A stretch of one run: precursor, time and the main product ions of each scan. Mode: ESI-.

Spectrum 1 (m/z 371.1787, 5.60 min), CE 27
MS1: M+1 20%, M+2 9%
strong (>30%): 371.1812
medium (5-30%): 174.9948 226.0523 266.9844 332.9320
weak (<5%): 142.9808 186.0818 188.9721 216.9616 233.0049

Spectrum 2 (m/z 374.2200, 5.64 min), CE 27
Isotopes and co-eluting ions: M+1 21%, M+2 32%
strong (>30%): 137.0160 154.9587 190.9919 232.9889 240.9883 290.9902 308.9783 314.9747 326.0337 334.9840

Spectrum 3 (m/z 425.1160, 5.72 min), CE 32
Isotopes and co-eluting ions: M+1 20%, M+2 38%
strong (>30%): 367.1561
medium (5-30%): 368.1586 369.1685
weak (<5%): 370.1784

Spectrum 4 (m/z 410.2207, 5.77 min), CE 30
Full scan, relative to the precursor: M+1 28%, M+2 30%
strong (>30%): 182.9898 198.9946 240.9859 241.9874 267.9898 278.9568 350.9762 367.0672 374.2398 390.9929

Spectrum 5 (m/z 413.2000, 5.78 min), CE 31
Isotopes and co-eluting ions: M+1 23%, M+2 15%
strong (>30%): 413.1989
medium (5-30%): 152.0473 160.8425 216.9937 235.1351 240.9887 266.9814 300.9631 312.9887 314.9855

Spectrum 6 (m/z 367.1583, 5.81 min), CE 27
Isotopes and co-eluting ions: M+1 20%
strong (>30%): 367.1590
weak (<5%): 161.0113 162.0069 162.8501 164.0678 187.9197

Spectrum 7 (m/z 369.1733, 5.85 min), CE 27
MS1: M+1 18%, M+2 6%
strong (>30%): 369.1726
weak (<5%): 100.9539 125.0185 163.0457 225.0116 249.0142 257.1459 259.0926 335.0858 352.9807

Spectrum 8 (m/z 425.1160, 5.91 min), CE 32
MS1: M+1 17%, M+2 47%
strong (>30%): 367.1571 368.1610 369.1723
medium (5-30%): 369.1185 370.1710

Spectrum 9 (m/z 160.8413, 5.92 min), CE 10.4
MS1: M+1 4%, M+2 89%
strong (>30%): 160.8406
medium (5-30%): 119.0332 129.8603 133.0139 142.9648
weak (<5%): 118.0286

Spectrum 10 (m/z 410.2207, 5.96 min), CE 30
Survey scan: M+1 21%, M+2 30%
strong (>30%): 245.8707 253.2192 301.0183 374.2396
medium (5-30%): 254.9839 291.1462 375.2316 375.2522 390.9860

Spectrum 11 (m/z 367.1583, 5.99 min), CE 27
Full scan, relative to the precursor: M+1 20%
strong (>30%): 367.1577
weak (<5%): 159.8602 160.8434 170.9103 182.9193 228.0354 256.9789 298.1075 339.0043

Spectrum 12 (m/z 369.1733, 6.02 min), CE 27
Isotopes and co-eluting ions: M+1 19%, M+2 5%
strong (>30%): 369.1730
weak (<5%): 100.9578 159.0550 194.0159 238.9582 288.9729 308.9968

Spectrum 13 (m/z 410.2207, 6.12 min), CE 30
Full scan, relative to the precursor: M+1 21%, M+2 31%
strong (>30%): 217.0090 255.9874 285.9868 301.0969 362.0332 372.9878 374.2451 375.2494 390.9187
medium (5-30%): 322.9658

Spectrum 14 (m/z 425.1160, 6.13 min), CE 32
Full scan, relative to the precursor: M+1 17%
strong (>30%): 367.1578 369.1735
medium (5-30%): 368.1593 370.1764

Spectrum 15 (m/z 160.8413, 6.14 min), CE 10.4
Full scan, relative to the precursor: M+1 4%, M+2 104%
strong (>30%): 119.0096 160.8403
medium (5-30%): 118.0264 125.8719 143.8652

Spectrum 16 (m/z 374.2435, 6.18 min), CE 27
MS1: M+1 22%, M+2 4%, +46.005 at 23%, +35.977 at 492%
strong (>30%): 374.2447
medium (5-30%): 232.1078
weak (<5%): 118.9426 192.9898 216.9742 218.9838 306.9863 309.9906 314.9285 334.9902

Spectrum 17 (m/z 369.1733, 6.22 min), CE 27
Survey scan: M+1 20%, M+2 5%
strong (>30%): 369.1736
weak (<5%): 160.9292 162.2734

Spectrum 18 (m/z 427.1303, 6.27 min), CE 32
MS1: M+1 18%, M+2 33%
strong (>30%): 369.1731
medium (5-30%): 367.1544 370.1756 371.1738

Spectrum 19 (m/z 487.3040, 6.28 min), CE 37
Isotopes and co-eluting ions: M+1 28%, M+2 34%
strong (>30%): 170.8834 369.1715
medium (5-30%): 133.0298 143.0446 170.8626 177.0335 369.1167 370.1674 371.1733 407.1306

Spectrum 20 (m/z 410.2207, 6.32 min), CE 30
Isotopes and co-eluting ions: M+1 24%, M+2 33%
strong (>30%): 134.9892 166.9912 194.9538 201.0930 206.9866 264.9658 278.9819 342.9780 369.1716 374.2385

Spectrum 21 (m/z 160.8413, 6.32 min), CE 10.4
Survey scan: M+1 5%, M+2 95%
strong (>30%): 119.0104 160.8385

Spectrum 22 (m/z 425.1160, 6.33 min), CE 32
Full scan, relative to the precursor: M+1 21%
strong (>30%): 367.1568 369.1721
medium (5-30%): 368.1610 370.1757

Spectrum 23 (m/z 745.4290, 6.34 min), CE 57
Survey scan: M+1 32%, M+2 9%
strong (>30%): 369.1720 370.1772 371.1713
weak (<5%): 370.1075 372.1785

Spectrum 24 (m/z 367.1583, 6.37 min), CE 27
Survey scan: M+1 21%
strong (>30%): 367.1592
weak (<5%): 130.8308 160.0892 162.1665 171.1561 223.0002 278.9819 280.9910 299.0946 354.1461

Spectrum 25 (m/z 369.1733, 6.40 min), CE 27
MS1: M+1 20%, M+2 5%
strong (>30%): 369.1750
weak (<5%): 141.1415 159.9309 263.0307

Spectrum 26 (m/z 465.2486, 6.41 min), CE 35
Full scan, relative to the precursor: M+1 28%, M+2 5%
strong (>30%): 113.0238 465.2510
medium (5-30%): 112.0107 117.0181 129.0157 135.0020 156.9022 157.0158 199.2112 289.2175

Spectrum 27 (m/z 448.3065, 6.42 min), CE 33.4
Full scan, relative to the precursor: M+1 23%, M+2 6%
strong (>30%): 448.3065
medium (5-30%): 240.9896 256.9855 260.9649 263.0055 281.0089 296.9999 334.9608 386.2777 387.3067

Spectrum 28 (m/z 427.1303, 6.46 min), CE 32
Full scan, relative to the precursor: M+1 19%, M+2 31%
strong (>30%): 369.1727
medium (5-30%): 370.1755
weak (<5%): 367.1540 371.1753

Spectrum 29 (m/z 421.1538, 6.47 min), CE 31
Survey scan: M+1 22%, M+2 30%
strong (>30%): 367.1567
medium (5-30%): 101.0621 159.0257 238.9926 266.9857 278.9665 278.9846 306.9748 362.0006 375.2486

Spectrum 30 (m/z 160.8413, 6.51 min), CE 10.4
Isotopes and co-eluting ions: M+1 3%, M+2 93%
strong (>30%): 118.0252 160.8429

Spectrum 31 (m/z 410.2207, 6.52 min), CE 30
strong (>30%): 113.0146 162.8413 185.1107 234.9541 240.9872 241.0103 352.9831 353.0037 390.9791 392.9785

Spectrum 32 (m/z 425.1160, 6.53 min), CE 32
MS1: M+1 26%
strong (>30%): 367.1574 369.1729
medium (5-30%): 368.1557 370.1756 390.2382

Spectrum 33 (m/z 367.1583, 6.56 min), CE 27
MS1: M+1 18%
strong (>30%): 367.1571
medium (5-30%): 163.1367 216.9939
weak (<5%): 144.9907 155.0112 155.1755 255.0107 286.9953 307.0181 330.9806

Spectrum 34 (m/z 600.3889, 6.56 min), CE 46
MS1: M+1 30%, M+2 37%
strong (>30%): 148.8567 150.8732 234.9814 290.0229 314.9907 318.9686 323.0082 367.1582 369.1734 423.6789

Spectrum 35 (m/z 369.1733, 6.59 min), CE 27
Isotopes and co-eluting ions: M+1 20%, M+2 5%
strong (>30%): 369.1740
weak (<5%): 205.0026 255.9783

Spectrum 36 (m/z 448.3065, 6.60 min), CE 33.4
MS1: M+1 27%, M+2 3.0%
strong (>30%): 448.3057
medium (5-30%): 193.1065 262.9989 284.9986 307.9747 318.9718 342.9845 377.1072 386.3067 404.3134

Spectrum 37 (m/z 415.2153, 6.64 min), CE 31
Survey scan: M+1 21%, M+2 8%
strong (>30%): 415.2143
weak (<5%): 125.0959 174.0890 204.0181 266.9702 288.0142 294.9828 307.0244 334.9966 356.9836

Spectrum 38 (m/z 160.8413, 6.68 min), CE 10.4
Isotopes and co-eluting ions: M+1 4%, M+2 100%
strong (>30%): 118.0250 142.9973 160.8391
medium (5-30%): 127.8839

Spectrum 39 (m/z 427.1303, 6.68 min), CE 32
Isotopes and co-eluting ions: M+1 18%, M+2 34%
strong (>30%): 369.1729
medium (5-30%): 367.1613 370.1751
weak (<5%): 371.1721

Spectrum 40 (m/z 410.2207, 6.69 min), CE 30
strong (>30%): 113.0214 162.9790 185.0668 207.0471 220.9772 222.0082 225.0156 369.1771 370.9934 390.9836

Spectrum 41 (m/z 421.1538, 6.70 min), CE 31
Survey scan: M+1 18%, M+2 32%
strong (>30%): 367.1580
medium (5-30%): 142.9845 176.9721 255.0233 258.9931 324.9911 340.9828 356.9102 367.0981 375.2405

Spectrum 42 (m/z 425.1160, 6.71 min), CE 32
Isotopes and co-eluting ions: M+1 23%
strong (>30%): 367.1580 369.1722
medium (5-30%): 368.1617 370.1751

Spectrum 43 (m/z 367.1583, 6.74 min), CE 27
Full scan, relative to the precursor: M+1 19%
strong (>30%): 367.1571
weak (<5%): 150.9972 156.1010 165.0929 176.0942 186.1238 198.0283 218.9677 328.9822 333.1890

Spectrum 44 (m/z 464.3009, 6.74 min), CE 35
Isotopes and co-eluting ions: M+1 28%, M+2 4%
strong (>30%): 113.0235 464.3005
medium (5-30%): 101.0224 116.0101 154.9000 156.9046 174.9773 289.2176 401.2905 402.2988

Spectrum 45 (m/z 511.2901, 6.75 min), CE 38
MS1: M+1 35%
strong (>30%): 113.0242 511.2895
medium (5-30%): 117.0178 157.0085 266.9887 493.2696
weak (<5%): 110.9938 289.0070 328.9830 393.2633

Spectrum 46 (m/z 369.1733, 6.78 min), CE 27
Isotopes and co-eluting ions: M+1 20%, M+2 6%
strong (>30%): 369.1740
weak (<5%): 100.9600 159.1434 174.9211

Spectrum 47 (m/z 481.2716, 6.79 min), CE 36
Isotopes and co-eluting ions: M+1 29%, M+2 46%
strong (>30%): 149.0594 172.8808 367.1609 369.1482 369.1723
medium (5-30%): 174.8777 213.0069 326.9892 338.9590 403.1211

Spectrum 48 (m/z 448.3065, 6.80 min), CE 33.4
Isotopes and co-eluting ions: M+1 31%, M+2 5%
strong (>30%): 340.9850 448.3039
medium (5-30%): 240.9867 261.9989 264.9838 267.0049 284.9733 316.9801 386.3071 430.9616

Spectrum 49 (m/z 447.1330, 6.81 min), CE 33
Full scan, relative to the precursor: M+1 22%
strong (>30%): 447.1338
medium (5-30%): 148.9999 240.9903 404.3134
weak (<5%): 179.0117 219.0048 302.9855 340.9874 354.9775 431.1007

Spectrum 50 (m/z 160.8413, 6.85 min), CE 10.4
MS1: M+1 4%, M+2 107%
strong (>30%): 143.0104 160.8431
medium (5-30%): 125.8719

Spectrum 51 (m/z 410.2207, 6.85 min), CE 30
strong (>30%): 101.0247 155.9956 197.0207 203.0909 214.9879 284.9822 315.9459 332.9732 352.9545 372.9927

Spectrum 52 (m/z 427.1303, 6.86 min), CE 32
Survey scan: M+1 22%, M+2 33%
strong (>30%): 369.1731
medium (5-30%): 367.1589 370.1737 371.1711

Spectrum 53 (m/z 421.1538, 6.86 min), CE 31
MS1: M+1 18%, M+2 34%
strong (>30%): 367.1586
medium (5-30%): 166.9955 170.9879 199.1672 238.9910 265.9925 266.9823 303.9920 364.9794 375.2514

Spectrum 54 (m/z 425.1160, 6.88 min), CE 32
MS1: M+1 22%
strong (>30%): 367.1567 369.1732
medium (5-30%): 368.1618 370.1747

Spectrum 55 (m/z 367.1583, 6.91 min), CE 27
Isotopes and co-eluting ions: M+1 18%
strong (>30%): 367.1587
weak (<5%): 141.8172 170.9710 232.9624 249.2233 280.9860 306.9435 311.1334 333.1254 352.1307

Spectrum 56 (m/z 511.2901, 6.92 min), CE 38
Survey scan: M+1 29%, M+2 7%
strong (>30%): 113.0219 511.2907
medium (5-30%): 116.0051 117.0172 153.9982 157.0088 181.0111 218.9834 337.1788 370.0070

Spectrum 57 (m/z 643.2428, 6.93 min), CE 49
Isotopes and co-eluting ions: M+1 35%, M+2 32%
strong (>30%): 100.0146 132.8758 191.0531 234.9230 249.0929 284.9927 295.0143 314.9803 323.0088 346.9932

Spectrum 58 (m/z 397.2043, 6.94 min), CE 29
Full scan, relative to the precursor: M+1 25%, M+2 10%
strong (>30%): 397.2045
medium (5-30%): 113.0256 129.0882 188.9877 210.9737 228.9882 290.9820 314.9814 336.9767 378.9819

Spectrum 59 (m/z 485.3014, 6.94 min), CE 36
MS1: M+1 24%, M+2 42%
strong (>30%): 369.1725
medium (5-30%): 165.0589 170.8787 196.9824 302.9825 334.9888 367.1588 369.0967 370.1759 408.1352

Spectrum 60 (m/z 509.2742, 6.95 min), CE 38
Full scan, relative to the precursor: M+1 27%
strong (>30%): 113.0237 509.2744
medium (5-30%): 116.0105 117.0156 125.0879 129.0177 157.0112 256.9803 272.9943 493.2825

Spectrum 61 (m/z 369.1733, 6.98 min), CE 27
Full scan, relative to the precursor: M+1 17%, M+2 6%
strong (>30%): 369.1729
weak (<5%): 196.9958 203.0133 244.9831 266.9882 274.9890 285.1630 310.7193 332.9792 350.9887

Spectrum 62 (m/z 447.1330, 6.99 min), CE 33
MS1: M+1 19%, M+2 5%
strong (>30%): 148.9995 447.1331
medium (5-30%): 179.0092 240.9723
weak (<5%): 231.0055 240.9879 262.9799 329.2156 348.9856 418.1003

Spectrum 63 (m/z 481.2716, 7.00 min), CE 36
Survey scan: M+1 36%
strong (>30%): 128.9948 170.8795 272.9854 297.9996 317.0056 367.1558 368.1623 369.1714 427.1990 446.2888

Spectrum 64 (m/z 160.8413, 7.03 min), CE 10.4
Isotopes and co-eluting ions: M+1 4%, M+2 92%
strong (>30%): 144.0943 160.8427
medium (5-30%): 118.9952
weak (<5%): 144.1205

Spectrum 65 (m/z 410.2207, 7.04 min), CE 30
strong (>30%): 100.0112 220.9665 228.9884 264.9750 267.1525 278.9873 300.9881 313.1358 352.9808 374.2390

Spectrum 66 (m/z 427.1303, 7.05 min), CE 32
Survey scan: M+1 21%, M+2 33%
strong (>30%): 369.1717
medium (5-30%): 367.1550 370.1761
weak (<5%): 371.1729

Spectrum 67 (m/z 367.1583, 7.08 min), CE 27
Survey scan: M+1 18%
strong (>30%): 367.1562
medium (5-30%): 294.9800 313.1435
weak (<5%): 160.0319 219.9891 224.9956 314.1348 328.9511 340.9840 350.9687

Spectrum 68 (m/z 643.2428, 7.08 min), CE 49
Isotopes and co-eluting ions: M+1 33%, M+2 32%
strong (>30%): 138.0081 211.0592 252.8643 275.1179 296.9543 339.0172 352.9612 366.9600 369.1062 414.9799

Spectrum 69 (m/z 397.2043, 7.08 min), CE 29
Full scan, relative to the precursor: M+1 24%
strong (>30%): 397.2023
medium (5-30%): 143.9140 210.9793 252.9865 260.9906 290.9761 325.9952 326.9326 340.9828
weak (<5%): 328.9711

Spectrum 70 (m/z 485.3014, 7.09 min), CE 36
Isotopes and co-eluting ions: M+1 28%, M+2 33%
strong (>30%): 238.9804 240.9900 290.9844 302.9793 369.1736 370.1561 370.1804 427.2034 449.3109
medium (5-30%): 347.0127

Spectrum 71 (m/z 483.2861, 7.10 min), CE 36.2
strong (>30%): 367.1564 369.1731 448.3046
medium (5-30%): 199.1676 266.9651 278.9874 302.9858 304.9818 331.2260 370.1739

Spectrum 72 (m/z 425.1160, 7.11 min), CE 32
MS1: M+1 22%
strong (>30%): 367.1575 369.1720
medium (5-30%): 200.1755 346.9901 368.1604 370.1752

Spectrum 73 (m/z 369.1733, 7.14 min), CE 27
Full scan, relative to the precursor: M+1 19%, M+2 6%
strong (>30%): 369.1731
medium (5-30%): 166.1821
weak (<5%): 154.9890 163.7980 176.0835 226.9903 240.9810 302.9759 329.9870 330.9810

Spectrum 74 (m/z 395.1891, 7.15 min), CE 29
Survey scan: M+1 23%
strong (>30%): 395.1906
medium (5-30%): 118.9541 142.1298 165.0149 230.9845 308.9955 316.1597 326.9791 334.9777 354.9985

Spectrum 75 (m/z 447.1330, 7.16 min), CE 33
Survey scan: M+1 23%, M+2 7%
strong (>30%): 447.1337
medium (5-30%): 148.9990 158.9241 179.0036 256.9843 304.9898 306.9812 386.3035
weak (<5%): 302.9863 368.9869

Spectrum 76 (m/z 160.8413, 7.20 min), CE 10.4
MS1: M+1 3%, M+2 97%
strong (>30%): 113.9717 119.0067 160.8432
medium (5-30%): 102.9824 118.0261 118.9193

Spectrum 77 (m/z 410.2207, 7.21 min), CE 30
strong (>30%): 173.0240 228.9890 264.9905 288.9622 306.9812 316.9707 330.9753 350.9879 374.2352 390.9829

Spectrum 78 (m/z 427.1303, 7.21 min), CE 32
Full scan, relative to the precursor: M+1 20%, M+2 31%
strong (>30%): 369.1718 370.1761
medium (5-30%): 367.1579 371.1746

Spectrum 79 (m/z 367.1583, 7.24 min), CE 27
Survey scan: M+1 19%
strong (>30%): 367.1579
medium (5-30%): 200.9942
weak (<5%): 158.0808 161.0160 254.9894 261.0223 306.9812 326.9933 328.9757 349.2161

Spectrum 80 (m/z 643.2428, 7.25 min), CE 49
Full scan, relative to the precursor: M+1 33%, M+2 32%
strong (>30%): 154.0415 158.9853 167.0449 196.0140 211.0541 242.0794 335.9914 356.9838 404.0078 412.9608

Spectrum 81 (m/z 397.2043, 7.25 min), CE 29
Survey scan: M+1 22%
strong (>30%): 397.2036
medium (5-30%): 340.9796
weak (<5%): 208.9785 287.9797 309.9774 317.0424 339.1669 360.9938 376.9857 378.9693

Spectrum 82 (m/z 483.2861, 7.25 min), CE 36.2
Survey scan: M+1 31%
strong (>30%): 448.3042 449.3098
medium (5-30%): 199.1705 302.9855 331.2261 336.9818 356.9300 368.1597 369.1723 370.1411

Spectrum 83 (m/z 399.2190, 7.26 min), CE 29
strong (>30%): 399.2172
medium (5-30%): 340.9875
weak (<5%): 210.9949 228.9997 245.0008 271.0024 294.9779 340.9588 360.9880 378.9836

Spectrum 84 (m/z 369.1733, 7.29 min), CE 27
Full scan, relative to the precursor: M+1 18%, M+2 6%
strong (>30%): 369.1732
weak (<5%): 216.9681 220.9611 266.9543 292.9794 300.9906 304.9854 306.9801 323.9677 330.9839

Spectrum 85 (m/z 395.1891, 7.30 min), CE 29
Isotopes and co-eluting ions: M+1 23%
strong (>30%): 395.1899
medium (5-30%): 248.9976 282.9799 314.9904 316.9856
weak (<5%): 134.9850 231.0044 308.9996 316.1880 376.9827

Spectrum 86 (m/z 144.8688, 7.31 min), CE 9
strong (>30%): 144.8678
medium (5-30%): 101.0201

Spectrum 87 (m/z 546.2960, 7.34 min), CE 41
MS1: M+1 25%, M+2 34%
strong (>30%): 271.2265
medium (5-30%): 224.0681 272.2305
weak (<5%): 273.2328

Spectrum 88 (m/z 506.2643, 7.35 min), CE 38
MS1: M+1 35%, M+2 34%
strong (>30%): 448.3050
medium (5-30%): 287.1977 340.9878 386.3056 387.3049 449.3048 450.3126 506.2652
weak (<5%): 216.9907 420.9884

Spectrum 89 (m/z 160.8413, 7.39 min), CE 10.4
strong (>30%): 160.8394
medium (5-30%): 116.9267 118.0305 118.9212 140.9888

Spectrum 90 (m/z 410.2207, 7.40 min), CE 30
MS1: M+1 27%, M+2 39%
strong (>30%): 108.9900 119.0109 121.0632 149.0909 271.2065 306.9807 330.2059 352.9913 374.2440 390.9781

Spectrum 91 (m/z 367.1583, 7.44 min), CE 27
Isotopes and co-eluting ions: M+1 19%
strong (>30%): 367.1562
medium (5-30%): 202.9894 328.9793
weak (<5%): 213.8529 242.9850 262.9639 266.9856 284.9927 318.9835 350.9831

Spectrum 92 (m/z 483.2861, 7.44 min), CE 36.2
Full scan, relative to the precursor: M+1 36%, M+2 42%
strong (>30%): 448.3065
medium (5-30%): 115.0742 328.9836 331.2274 334.9713 343.2279 367.1615 386.3073 448.2422 449.3010

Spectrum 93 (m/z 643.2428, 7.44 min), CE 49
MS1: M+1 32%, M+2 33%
strong (>30%): 115.0216 144.8692 202.9884 218.9881 253.1357 287.1751 362.9955 390.9656 416.9663 452.2842

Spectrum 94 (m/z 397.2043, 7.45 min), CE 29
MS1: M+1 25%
strong (>30%): 397.2043
medium (5-30%): 170.9020 356.2372 369.9926
weak (<5%): 241.9901 278.9871 308.9966 316.9859 369.2824 382.1274

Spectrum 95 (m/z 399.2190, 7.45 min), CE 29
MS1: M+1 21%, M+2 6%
strong (>30%): 399.2184
weak (<5%): 175.1848 186.9808 229.9798 279.9945 290.9901 296.9909 340.9810 373.2761 380.9841

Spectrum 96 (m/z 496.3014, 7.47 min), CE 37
strong (>30%): 271.2260
medium (5-30%): 113.0223 124.0082 153.0919 168.0418 225.1840 225.2046 272.2316 302.9880 314.9902

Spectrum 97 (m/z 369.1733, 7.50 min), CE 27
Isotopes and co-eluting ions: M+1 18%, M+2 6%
strong (>30%): 369.1723
weak (<5%): 146.8637 163.1168 168.1628 226.9746 262.9968 290.9427 313.1467 314.1476 355.2263

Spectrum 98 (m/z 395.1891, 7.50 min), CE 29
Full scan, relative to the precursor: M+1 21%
strong (>30%): 395.1902
medium (5-30%): 268.9767
weak (<5%): 123.0596 164.1145 307.9862 314.9873 336.0170 353.2493 354.9524 367.2527

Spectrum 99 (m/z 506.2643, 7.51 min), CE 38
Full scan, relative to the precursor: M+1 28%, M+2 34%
strong (>30%): 448.3071
medium (5-30%): 314.9854 386.3051 449.3088 506.2671
weak (<5%): 108.9789 405.3194 449.2323

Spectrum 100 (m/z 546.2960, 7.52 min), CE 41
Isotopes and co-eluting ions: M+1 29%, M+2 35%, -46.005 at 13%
strong (>30%): 271.2262
medium (5-30%): 224.0671 272.2285
weak (<5%): 364.9863

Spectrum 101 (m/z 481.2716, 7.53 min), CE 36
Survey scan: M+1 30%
strong (>30%): 448.3045
medium (5-30%): 115.0739 331.2249 386.3028 399.2903 449.3138
weak (<5%): 236.9945 329.2085 400.2866 449.2634

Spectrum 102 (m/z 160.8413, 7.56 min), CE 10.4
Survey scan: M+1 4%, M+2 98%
strong (>30%): 160.8403
medium (5-30%): 104.9956 120.8942
weak (<5%): 118.0211

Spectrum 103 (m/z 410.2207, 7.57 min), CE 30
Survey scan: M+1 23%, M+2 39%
strong (>30%): 214.9874 240.9926 302.9851 306.9802 311.1427 343.9545 345.0130 350.9824 375.2278 390.9660

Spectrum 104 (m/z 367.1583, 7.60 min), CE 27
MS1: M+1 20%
strong (>30%): 367.1550
medium (5-30%): 162.7973
weak (<5%): 130.9857 163.8425 238.2704 248.9538 278.9817 283.0175 350.9895 351.1680

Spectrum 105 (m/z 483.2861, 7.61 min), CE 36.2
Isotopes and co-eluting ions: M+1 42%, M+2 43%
strong (>30%): 448.3048
medium (5-30%): 115.0743 317.9766 331.2296 368.1636 369.1555 399.2868 400.2917 448.2314 449.3088

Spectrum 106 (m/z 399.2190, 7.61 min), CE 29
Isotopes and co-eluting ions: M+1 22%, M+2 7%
strong (>30%): 399.2196
weak (<5%): 173.0564 231.0001 254.0009 255.0231 264.9847 290.9847 310.9829 314.9716 318.9732

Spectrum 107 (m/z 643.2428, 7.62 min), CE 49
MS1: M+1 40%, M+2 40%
strong (>30%): 134.9916 154.9944 287.0013 303.1261 309.0092 325.0157 350.0179 359.0113 434.9864 470.2700

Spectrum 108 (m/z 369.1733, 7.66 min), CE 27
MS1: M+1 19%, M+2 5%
strong (>30%): 369.1715
weak (<5%): 168.1396 178.9899 196.9711 200.9988 216.9894 248.9972 278.9649 328.9505 342.2183

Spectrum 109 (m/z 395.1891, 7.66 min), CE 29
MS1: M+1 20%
strong (>30%): 395.1882
medium (5-30%): 272.9947 328.9761
weak (<5%): 128.8705 135.0416 144.9939 186.9470 315.0056 326.9893 336.9913

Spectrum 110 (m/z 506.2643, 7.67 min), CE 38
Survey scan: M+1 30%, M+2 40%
strong (>30%): 448.3062 449.3062
medium (5-30%): 146.9826 254.9800 330.9801 405.3241 448.2403 449.2641 506.2655
weak (<5%): 216.9847

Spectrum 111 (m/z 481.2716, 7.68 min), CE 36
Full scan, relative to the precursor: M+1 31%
strong (>30%): 448.3051
medium (5-30%): 113.0247 115.0718 331.2268 360.9893 367.1583 386.3004 397.2432 399.2842 448.2350

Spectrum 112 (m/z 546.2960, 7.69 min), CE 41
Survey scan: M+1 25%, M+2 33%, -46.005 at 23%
strong (>30%): 271.2265
medium (5-30%): 168.0435 224.0678 272.2101 272.2299 364.9821
weak (<5%): 314.9856

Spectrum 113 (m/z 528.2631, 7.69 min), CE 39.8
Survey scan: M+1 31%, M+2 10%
strong (>30%): 448.3057 449.3105
medium (5-30%): 113.0217 322.9931 326.9822 342.9848 346.9936 352.9819 449.2838 528.2620

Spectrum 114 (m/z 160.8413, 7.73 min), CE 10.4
strong (>30%): 160.8389
medium (5-30%): 114.9967 118.0225 126.9332
weak (<5%): 115.1001 143.8642

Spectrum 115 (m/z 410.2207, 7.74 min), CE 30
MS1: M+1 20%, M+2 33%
strong (>30%): 178.9916 229.0016 330.2085 330.9792 340.9951 352.9854 353.0032 367.2333 375.2491 395.2557

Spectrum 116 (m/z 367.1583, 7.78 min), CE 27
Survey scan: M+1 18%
strong (>30%): 367.1576
medium (5-30%): 355.9902
weak (<5%): 137.1254 167.0663 204.0118 210.9833 220.9822 290.9852 326.1523 328.9378

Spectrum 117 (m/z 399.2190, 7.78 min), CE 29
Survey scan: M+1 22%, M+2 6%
strong (>30%): 399.2198
weak (<5%): 108.9902 161.0247 185.0011 262.9928 288.9929 297.0117 341.0026 363.0259 372.9905

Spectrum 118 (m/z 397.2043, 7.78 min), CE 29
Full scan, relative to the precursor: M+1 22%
strong (>30%): 397.2040
medium (5-30%): 116.9958 173.8364 271.1056 300.9917 309.9783 361.0033
weak (<5%): 248.9964 329.9881 381.2428

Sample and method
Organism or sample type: Homo sapiens
MS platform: Agilent 6550 QTOF
Clinical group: unexplained infertility
Material: follicular fluid
Method: RPLC negative mode
This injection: sample source: Follicular fluid; fertility status: UI
Dataset: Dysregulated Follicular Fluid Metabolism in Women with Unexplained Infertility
